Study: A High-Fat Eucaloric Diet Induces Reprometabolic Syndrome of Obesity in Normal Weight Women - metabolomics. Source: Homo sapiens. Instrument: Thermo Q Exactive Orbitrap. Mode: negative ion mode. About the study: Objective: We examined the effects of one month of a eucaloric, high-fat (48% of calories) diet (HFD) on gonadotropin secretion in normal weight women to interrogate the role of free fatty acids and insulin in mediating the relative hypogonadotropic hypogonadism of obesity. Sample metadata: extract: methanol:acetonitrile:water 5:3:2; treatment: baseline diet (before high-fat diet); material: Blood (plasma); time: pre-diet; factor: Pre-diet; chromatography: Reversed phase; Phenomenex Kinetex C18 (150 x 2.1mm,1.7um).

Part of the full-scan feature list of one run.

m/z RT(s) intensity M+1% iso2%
232.906 246 2.8e4 - -
156.962 247 3.2e4 - -
130.982 247 2.7e5 - -
240.933 247 2.5e5 - -
209.961 247 1.5e5 - -
223.976 247 9.6e4 - -
162.954 247 7.4e4 - -
134.896 247 5.0e4 - -
182.961 247 3.8e4 - -
242.911 247 3.7e4 - -
272.959 247 3.2e4 - -
198.918 247 3.1e4 - -
336.957 247 2.9e4 - -
231.909 247 2.8e4 - -
212.937 247 2.4e4 - -
145.999 247 2.2e4 - -
256.946 247 2.2e4 - -
114.987 248 8.4e4 - -
117.003 248 4.1e4 - -
300.900 248 3.2e4 - -
242.930 248 6.1e4 - -
241.933 248 5.0e4 - -
258.942 248 2.9e4 - -
156.943 248 2.8e4 - -
156.907 248 2.8e4 - -
210.921 248 2.5e4 - -
159.978 248 1.5e5 - -
236.992 248 1.5e5 - -
144.998 248 1.5e5 - -
224.974 248 1.0e5 - -
232.084 250 4.5e4 - -
338.919 250 2.4e4 - -
169.061 251 7.3e4 - -
260.902 251 5.6e4 - -
147.030 251 4.9e4 - -
162.030 251 3.8e4 - -
163.050 251 3.4e4 - -
258.944 251 3.3e4 - -
322.942 251 2.9e4 - -
142.928 251 1.9e4 - -
160.976 251 3.3e5 - -
140.045 251 2.5e5 - -
217.003 251 2.4e5 - -
210.958 251 1.8e5 - -
180.965 251 1.4e5 15 -
236.870 251 1.2e5 - -
112.039 251 9.9e4 - -
84.019 251 7.7e4 - -
134.959 251 7.1e4 - -
194.981 251 7.1e4 - -
132.980 251 6.7e4 - -
189.974 251 5.9e4 - -
124.039 251 4.9e4 - -
181.072 251 4.2e4 - -
167.045 251 3.9e4 - -
190.888 251 3.7e4 - -
123.030 251 3.6e4 - -
218.068 251 3.2e4 - -
223.083 251 2.9e4 - -
286.998 251 2.7e4 - -
189.041 251 2.2e4 - -
123.066 251 2.0e4 - -
235.084 251 2.0e4 - -
88.987 251 1.9e5 - -
98.035 251 1.5e5 - -
96.976 251 9.2e4 - -
200.880 251 6.4e4 - -
152.970 251 5.4e4 - -
122.024 251 4.6e4 - -
196.072 251 4.5e4 - -
204.904 251 4.1e4 - -
142.061 251 4.0e4 - -
203.990 251 3.7e4 - -
209.068 251 3.6e4 - -
260.942 251 3.5e4 - -
102.987 251 3.4e4 - -
145.032 251 2.8e4 - -
99.007 251 2.7e4 - -
192.964 251 2.6e4 - -
302.952 251 2.3e4 - -
197.067 251 2.3e4 - -
274.957 251 2.3e4 - -
208.072 252 3.4e4 - -
130.050 252 2.5e4 - -
151.070 252 2.5e4 - -
140.939 252 2.3e4 - -
173.997 252 2.1e4 - -
270.926 253 2.3e4 - -
256.910 253 6.1e4 - -
92.013 253 2.6e4 - -
138.018 253 2.4e4 - -
195.088 253 2.1e4 - -
238.870 254 2.3e5 - -
90.970 254 4.7e4 - -
178.949 254 3.0e4 - -
258.906 254 2.6e4 - -
110.071 254 2.1e4 - -
240.871 254 3.3e5 - -
237.871 254 2.3e5 - -
234.872 254 2.1e5 - -
224.938 254 1.8e5 - -
239.871 254 1.4e5 - -
154.061 254 1.4e5 - -
118.965 254 1.3e5 - -
242.873 254 1.3e5 - -
238.954 254 8.6e4 - -
246.886 254 7.6e4 - -
150.937 254 6.9e4 - -
178.932 254 6.9e4 - -
196.943 254 6.7e4 - -
182.056 254 6.5e4 - -
167.057 254 5.4e4 - -
194.056 254 5.4e4 - -
149.035 254 5.4e4 - -
177.041 254 4.7e4 - -
85.039 254 4.3e4 - -
133.922 254 4.0e4 - -
153.041 254 3.4e4 - -
168.948 254 3.4e4 - -
131.045 254 3.3e4 - -
121.003 254 3.3e4 - -
214.896 254 2.9e4 - -
184.072 254 2.9e4 - -
195.052 254 2.5e4 - -
187.888 254 2.4e4 - -
183.934 254 2.2e4 - -
207.052 254 2.1e4 - -
318.930 254 2.0e4 - -
113.925 254 1.9e4 - -
143.915 254 1.8e4 - -
116.924 255 1.2e5 - -
221.068 255 2.6e4 - -
158.056 255 1.9e4 - -
110.023 256 1.1e5 - -
116.924 256 1.0e5 - -
165.041 256 4.8e4 - -
172.885 256 4.7e4 - -
117.019 256 4.0e4 - -
131.045 256 4.0e4 - -
164.926 256 3.2e4 - -
96.027 256 2.8e4 - -
125.928 256 2.7e4 - -
116.914 256 2.5e4 - -
126.038 256 2.5e4 - -
116.936 256 1.6e4 - -
100.998 257 1.0e5 - -
300.900 257 2.1e4 - -
270.926 257 1.9e4 - -
199.850 257 1.9e4 - -
145.097 257 1.6e4 - -
196.910 257 1.6e4 - -
130.928 257 1.5e4 - -
288.899 258 1.6e4 - -
142.989 258 1.7e4 - -
128.045 259 4.4e4 - -
183.934 259 2.0e4 - -
77.013 259 1.8e4 - -
172.997 259 1.6e4 - -
190.928 259 2.2e4 - -
83.026 261 2.2e4 - -
200.067 261 1.5e4 - -
161.082 262 1.3e4 - -
113.925 262 1.2e4 - -
100.998 262 1.3e5 - -
112.022 262 1.4e4 - -
252.865 262 1.6e4 - -
293.892 263 1.6e4 - -
124.003 264 1.3e4 - -
172.965 264 1.3e4 - -
250.867 264 2.1e4 - -
198.051 264 1.8e4 - -
117.931 264 1.8e4 - -
77.013 264 1.3e4 - -
135.038 264 1.3e4 - -
116.924 266 6.5e4 - -
139.943 266 1.3e4 - -
254.865 266 2.4e4 - -
151.014 266 1.5e4 - -
258.868 266 1.3e4 - -
157.005 266 1.2e4 - -
212.067 266 1.0e4 - -
151.025 266 1.4e4 - -
100.998 267 1.2e5 - -
255.866 267 1.3e4 - -
143.914 267 1.0e4 - -
66.016 268 1.0e4 - -
270.860 268 1.7e4 - -
183.040 268 1.2e4 - -
171.077 268 1.2e4 - -
292.946 268 1.1e4 - -
266.862 269 1.7e4 - -
172.965 269 1.2e4 - -
122.035 269 3.1e5 - -
256.866 269 3.6e4 - -
272.861 269 2.5e4 - -
92.973 269 1.5e4 - -
300.900 269 1.3e4 - -
258.907 269 1.2e4 - -
160.917 269 1.1e4 - -
77.968 269 1.0e4 - -
